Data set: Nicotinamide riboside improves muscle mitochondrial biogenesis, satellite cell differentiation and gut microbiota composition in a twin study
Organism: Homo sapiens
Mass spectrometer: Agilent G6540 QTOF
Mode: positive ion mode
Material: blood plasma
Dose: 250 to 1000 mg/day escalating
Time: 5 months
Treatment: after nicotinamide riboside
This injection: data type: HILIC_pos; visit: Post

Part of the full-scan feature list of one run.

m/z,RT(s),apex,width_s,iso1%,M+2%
199.180,234,4.3e2,20,-,-
422.305,234,4.1e2,21,-,-
528.437,234,4.0e2,6,-,-
98.919,234,4.0e2,10,-,-
309.297,235,8.1e2,4,-,-
378.325,235,6.8e2,26,-,-
195.148,235,5.9e2,5,-,-
325.201,235,4.8e2,5,-,-
428.334,235,5.9e2,9,-,-
200.129,235,4.6e2,6,-,-
336.312,236,1.2e3,6,-,-
513.419,236,7.1e2,32,-,-
234.221,236,5.2e2,20,-,-
171.149,236,5.8e2,18,-,-
229.196,236,5.8e2,20,-,-
141.066,236,4.8e2,9,-,-
484.405,236,4.1e2,9,-,-
136.050,236,3.8e2,10,-,-
540.447,237,1.5e3,56,-,-
527.435,237,1.3e3,36,-,-
384.348,237,1.2e3,30,-,-
707.491,237,8.5e2,29,-,-
195.186,237,6.3e2,18,-,-
109.076,237,5.7e2,2,-,-
381.338,237,4.1e2,4,-,-
358.096,237,4.0e2,6,-,-
614.484,238,1.6e3,73,-,-
664.457,238,1.2e3,8,25,-
197.128,238,5.4e2,7,-,-
565.568,238,5.2e2,8,59,-
243.208,238,4.3e2,7,-,-
294.251,238,4.2e2,6,-,-
658.510,238,8.9e2,45,-,-
131.162,238,6.3e2,11,-,-
223.217,238,5.4e2,7,-,-
358.091,238,5.3e2,10,-,-
409.372,239,8.7e2,45,-,-
122.059,239,7.1e2,4,-,-
425.363,239,6.0e2,2,-,-
391.341,239,5.7e2,17,-,-
257.221,239,5.1e2,18,-,-
139.050,239,4.0e2,7,-,-
312.157,239,4.0e2,12,-,-
512.416,239,2.0e3,43,-,-
308.295,239,1.4e3,32,-,-
381.341,239,6.1e2,23,-,-
158.154,239,6.1e2,26,-,-
114.065,239,6.0e2,6,-,-
142.098,239,4.2e2,9,-,-
214.253,240,5.9e2,4,-,-
174.124,240,5.7e2,4,-,-
375.097,240,5.5e2,12,-,-
672.525,240,5.0e2,10,-,-
364.307,240,4.4e2,9,-,-
139.123,241,1.6e3,42,-,-
584.473,241,1.1e3,9,-,-
262.255,241,3.9e2,9,-,-
422.345,241,3.9e2,6,-,-
440.383,241,5.1e2,20,-,-
145.075,241,3.7e2,15,-,-
237.233,242,6.2e2,16,-,-
542.447,242,3.8e2,7,-,-
243.289,243,8.5e2,13,-,-
541.445,243,5.9e2,7,-,-
322.286,243,9.0e2,31,-,-
280.241,243,5.1e2,6,-,-
494.810,243,3.9e2,4,-,-
257.147,244,1.0e3,4,-,-
266.222,244,9.1e2,21,-,-
363.310,244,5.7e2,17,-,-
344.230,244,3.7e2,9,-,-
309.229,244,4.1e2,8,-,-
158.041,244,3.8e2,4,-,-
585.476,245,5.3e2,24,-,-
337.143,245,5.0e2,20,-,-
453.343,245,4.9e2,16,-,-
283.176,245,3.9e2,9,-,-
143.118,246,1.0e3,20,-,-
163.128,246,9.2e2,6,-,-
174.124,246,7.4e2,23,-,-
141.101,246,6.6e2,12,-,-
157.170,246,6.0e2,15,-,-
157.045,246,3.8e2,5,-,-
179.005,246,1.0e3,5,-,-
251.183,246,6.9e2,12,-,-
199.132,246,6.3e2,8,-,-
168.124,246,4.6e2,4,-,-
354.340,246,4.4e2,9,-,-
242.222,247,7.6e2,22,-,-
109.076,247,5.5e2,9,-,-
262.251,247,4.9e2,7,-,-
145.985,248,5.5e2,18,-,-
257.222,248,4.8e2,6,-,-
223.219,248,4.4e2,3,-,-
139.049,248,4.0e2,5,-,-
226.181,249,7.2e2,13,-,-
213.196,249,6.1e2,15,-,-
425.368,249,5.7e2,10,-,-
251.153,249,5.1e2,5,-,-
381.343,249,3.9e2,7,-,-
